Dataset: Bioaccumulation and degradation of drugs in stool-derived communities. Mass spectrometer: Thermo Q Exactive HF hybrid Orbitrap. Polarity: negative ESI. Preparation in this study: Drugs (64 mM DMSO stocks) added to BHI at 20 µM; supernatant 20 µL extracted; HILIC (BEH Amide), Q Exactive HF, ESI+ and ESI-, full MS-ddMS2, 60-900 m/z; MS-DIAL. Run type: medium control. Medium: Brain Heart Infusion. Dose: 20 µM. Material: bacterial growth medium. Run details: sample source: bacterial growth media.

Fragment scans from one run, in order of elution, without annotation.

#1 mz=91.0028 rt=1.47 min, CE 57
strong (>30%): 83.557

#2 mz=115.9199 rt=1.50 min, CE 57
strong (>30%): 99.925 115.920
medium (5-30%): 100.854

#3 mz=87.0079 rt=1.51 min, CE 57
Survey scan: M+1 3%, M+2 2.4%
strong (>30%): 87.008
medium (5-30%): 58.757 73.199 77.800 80.428 82.562

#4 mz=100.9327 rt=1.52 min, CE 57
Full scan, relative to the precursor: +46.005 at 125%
strong (>30%): 78.080 93.052 100.933

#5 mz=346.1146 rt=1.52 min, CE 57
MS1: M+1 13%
strong (>30%): 68.222 77.442 80.660 133.050 188.853 324.491

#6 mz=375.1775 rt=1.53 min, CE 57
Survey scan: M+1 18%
strong (>30%): 58.778 86.665 100.790 167.082 203.621

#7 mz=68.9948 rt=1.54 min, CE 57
strong (>30%): 68.995
weak (<5%): 56.483 57.171

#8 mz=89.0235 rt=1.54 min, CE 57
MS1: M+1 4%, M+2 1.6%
strong (>30%): 89.024
weak (<5%): 59.013

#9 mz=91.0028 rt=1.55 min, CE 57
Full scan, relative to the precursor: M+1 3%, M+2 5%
strong (>30%): 56.758 58.688 66.085 69.373 69.775 72.601 87.016

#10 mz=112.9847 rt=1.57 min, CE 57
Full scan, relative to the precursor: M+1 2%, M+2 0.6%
strong (>30%): 68.995
weak (<5%): 112.985

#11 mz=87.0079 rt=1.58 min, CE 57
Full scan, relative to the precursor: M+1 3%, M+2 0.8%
strong (>30%): 87.008
medium (5-30%): 75.699

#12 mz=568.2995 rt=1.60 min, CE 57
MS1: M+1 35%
strong (>30%): 50.097 50.100 51.749 81.675 102.491 122.236 123.677 229.710

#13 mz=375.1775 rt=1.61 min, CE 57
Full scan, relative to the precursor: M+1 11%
strong (>30%): 133.050 220.209 241.119
medium (5-30%): 352.745

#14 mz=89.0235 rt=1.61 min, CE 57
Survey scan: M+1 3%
strong (>30%): 89.023

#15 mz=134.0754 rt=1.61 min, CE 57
strong (>30%): 92.024 107.035
medium (5-30%): 65.014
weak (<5%): 68.024 107.013

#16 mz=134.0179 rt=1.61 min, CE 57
strong (>30%): 92.025 107.035
medium (5-30%): 65.014
weak (<5%): 68.024

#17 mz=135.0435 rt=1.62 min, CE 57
strong (>30%): 93.028 107.036 108.039
medium (5-30%): 65.014 66.017 92.025 93.022 108.032

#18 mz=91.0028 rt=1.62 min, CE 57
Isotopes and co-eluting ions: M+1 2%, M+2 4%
strong (>30%): 67.064 75.455

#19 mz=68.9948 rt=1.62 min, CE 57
strong (>30%): 68.995
weak (<5%): 51.403 51.457 58.521

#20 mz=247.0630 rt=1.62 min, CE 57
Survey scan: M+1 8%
strong (>30%): 83.013 247.063
medium (5-30%): 64.911 64.957 73.106 78.035 84.021 104.951 145.030 215.966

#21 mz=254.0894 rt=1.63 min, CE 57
strong (>30%): 54.182 56.739 70.617 72.554 79.123 108.729 110.020 116.100 119.034 218.639 229.706

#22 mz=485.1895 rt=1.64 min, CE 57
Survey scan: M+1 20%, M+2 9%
strong (>30%): 197.128 241.120
medium (5-30%): 60.883 67.627 70.396 112.583 118.488 151.835 155.222 171.570

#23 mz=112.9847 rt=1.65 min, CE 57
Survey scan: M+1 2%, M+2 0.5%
strong (>30%): 68.995
weak (<5%): 112.985

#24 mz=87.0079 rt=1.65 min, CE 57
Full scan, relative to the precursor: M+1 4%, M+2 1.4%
strong (>30%): 87.008
medium (5-30%): 78.634

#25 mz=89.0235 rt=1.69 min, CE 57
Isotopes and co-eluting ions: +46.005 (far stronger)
strong (>30%): 89.024
medium (5-30%): 61.305

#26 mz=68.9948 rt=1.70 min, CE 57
strong (>30%): 68.995
weak (<5%): 51.755 59.619

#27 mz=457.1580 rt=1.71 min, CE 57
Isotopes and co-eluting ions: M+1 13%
strong (>30%): 213.088
medium (5-30%): 64.430 70.210 70.471 106.498 169.098 290.912

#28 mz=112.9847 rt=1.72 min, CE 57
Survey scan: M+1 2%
strong (>30%): 68.995
weak (<5%): 112.985

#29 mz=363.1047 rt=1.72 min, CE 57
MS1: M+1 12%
strong (>30%): 59.013 119.034
medium (5-30%): 50.132 69.594 86.830 93.188 348.307

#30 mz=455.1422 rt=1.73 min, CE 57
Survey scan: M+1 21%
strong (>30%): 167.082 211.072
medium (5-30%): 106.004 371.681

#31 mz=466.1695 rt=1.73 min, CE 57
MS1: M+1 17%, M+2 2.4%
strong (>30%): 199.072
medium (5-30%): 72.955 97.040 113.035 139.050 155.082 206.755 297.798 304.766

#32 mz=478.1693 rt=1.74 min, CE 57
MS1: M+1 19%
strong (>30%): 167.082 211.072
medium (5-30%): 59.644 73.320 84.969 108.449

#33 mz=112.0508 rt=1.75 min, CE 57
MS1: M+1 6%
strong (>30%): 112.051
weak (<5%): 59.472 70.204

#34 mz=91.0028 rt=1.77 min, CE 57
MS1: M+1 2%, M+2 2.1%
strong (>30%): 59.320 60.143 69.702 74.934 76.740 79.743 79.760 83.165

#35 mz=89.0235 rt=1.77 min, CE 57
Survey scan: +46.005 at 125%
strong (>30%): 89.024
medium (5-30%): 52.425 56.762 57.539

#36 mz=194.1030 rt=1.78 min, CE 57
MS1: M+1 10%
strong (>30%): 54.479 80.428 83.739 104.942 150.056

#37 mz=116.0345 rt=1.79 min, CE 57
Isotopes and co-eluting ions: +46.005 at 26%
strong (>30%): 99.925 116.034

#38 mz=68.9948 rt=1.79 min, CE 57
strong (>30%): 68.995
weak (<5%): 52.463 54.613 55.871

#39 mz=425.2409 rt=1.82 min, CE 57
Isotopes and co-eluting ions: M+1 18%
strong (>30%): 213.124 425.239
medium (5-30%): 87.972 332.933

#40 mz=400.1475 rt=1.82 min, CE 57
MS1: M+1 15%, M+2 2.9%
strong (>30%): 50.357 63.417 95.815 118.474 122.692 133.050 173.352
